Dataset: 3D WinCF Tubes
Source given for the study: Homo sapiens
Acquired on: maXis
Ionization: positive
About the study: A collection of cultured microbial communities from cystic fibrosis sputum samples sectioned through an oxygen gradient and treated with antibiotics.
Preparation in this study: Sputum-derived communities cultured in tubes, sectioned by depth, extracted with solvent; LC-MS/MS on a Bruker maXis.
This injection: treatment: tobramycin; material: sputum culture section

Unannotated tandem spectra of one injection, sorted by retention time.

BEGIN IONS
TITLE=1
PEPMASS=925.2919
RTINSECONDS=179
115.0520 103
127.0827 113
150.0755 102
189.1110 113
335.0491 98
340.0996 157
469.1467 123
483.9982 128
586.1891 98
617.1392 97
771.2386 111
922.0128 999
923.0084 221
925.3020 124
END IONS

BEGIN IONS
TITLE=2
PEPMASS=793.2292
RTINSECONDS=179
116.0734 100
162.0782 114
177.0465 97
285.1575 97
339.0963 95
350.9187 106
425.9221 95
566.2626 126
647.1241 98
684.2585 116
698.7485 100
772.2728 135
774.2443 121
793.2272 999
END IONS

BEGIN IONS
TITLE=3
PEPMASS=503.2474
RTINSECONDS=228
106.0621 103
164.9202 103
223.1268 111
229.0329 113
229.1536 999
230.1584 240
231.1569 133
247.1090 150
274.1026 104
279.1179 109
375.0871 123
383.1026 106
436.2036 106
501.2806 116
END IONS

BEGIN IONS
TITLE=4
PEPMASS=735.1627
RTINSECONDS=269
101.0678 94
154.9685 106
331.0737 95
332.0818 122
375.1287 165
379.0765 999
380.0791 348
381.0704 125
410.1823 93
520.8735 104
541.2256 94
544.1198 90
621.1569 110
696.1831 90
END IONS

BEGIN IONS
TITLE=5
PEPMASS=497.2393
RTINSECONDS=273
69.0604 101
136.0751 999
143.1168 141
176.1021 166
199.0579 111
207.1145 162
214.0574 111
221.1279 438
221.1683 98
235.1348 182
237.1049 102
249.1226 125
254.1122 182
354.0204 101
END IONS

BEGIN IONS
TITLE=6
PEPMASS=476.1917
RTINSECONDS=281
67.0596 85
98.9820 76
113.0310 82
130.0692 95
136.1302 79
160.0774 78
171.0892 627
172.0940 203
199.0849 999
199.1154 126
200.0876 308
228.0758 459
229.0768 172
240.0768 131
END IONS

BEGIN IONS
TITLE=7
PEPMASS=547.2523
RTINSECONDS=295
131.0893 101
195.0758 108
211.0173 101
236.1447 100
263.1397 124
275.1038 98
280.0550 98
283.1205 94
302.9427 108
312.2018 94
337.0864 109
374.8982 95
387.2025 105
547.2497 999
END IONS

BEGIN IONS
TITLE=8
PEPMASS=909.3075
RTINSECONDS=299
129.0669 55
147.1144 55
171.0873 70
199.0849 79
398.1455 52
426.1552 59
444.1726 104
466.1469 999
467.1504 301
468.1555 63
484.1600 381
485.1596 142
547.2679 79
548.2512 91
END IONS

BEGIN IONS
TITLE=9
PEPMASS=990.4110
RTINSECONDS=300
359.1476 41
426.1548 53
525.2777 55
526.2766 42
547.2525 999
547.5133 40
548.2556 257
549.2623 131
END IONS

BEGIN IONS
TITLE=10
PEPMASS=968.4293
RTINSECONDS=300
85.0270 131
136.0739 145
187.0825 210
199.0856 999
200.0883 382
228.0787 269
426.1524 481
426.2041 246
427.1610 216
444.1646 143
497.2765 400
498.1789 313
525.2674 269
526.2651 240
END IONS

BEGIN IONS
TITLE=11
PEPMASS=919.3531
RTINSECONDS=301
199.0854 829
200.0876 136
228.0752 274
229.0803 151
426.1534 999
427.1576 180
445.1719 84
458.1846 140
459.1852 100
476.1892 119
477.1900 94
498.1584 105
525.2698 102
547.2485 89
END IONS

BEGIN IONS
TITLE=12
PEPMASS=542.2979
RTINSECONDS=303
135.0841 116
136.0748 999
137.0781 165
171.1514 158
182.1858 121
190.1255 129
199.1403 129
235.1441 436
236.1485 208
259.0700 135
263.1375 555
299.1373 529
300.1436 150
327.1311 236
END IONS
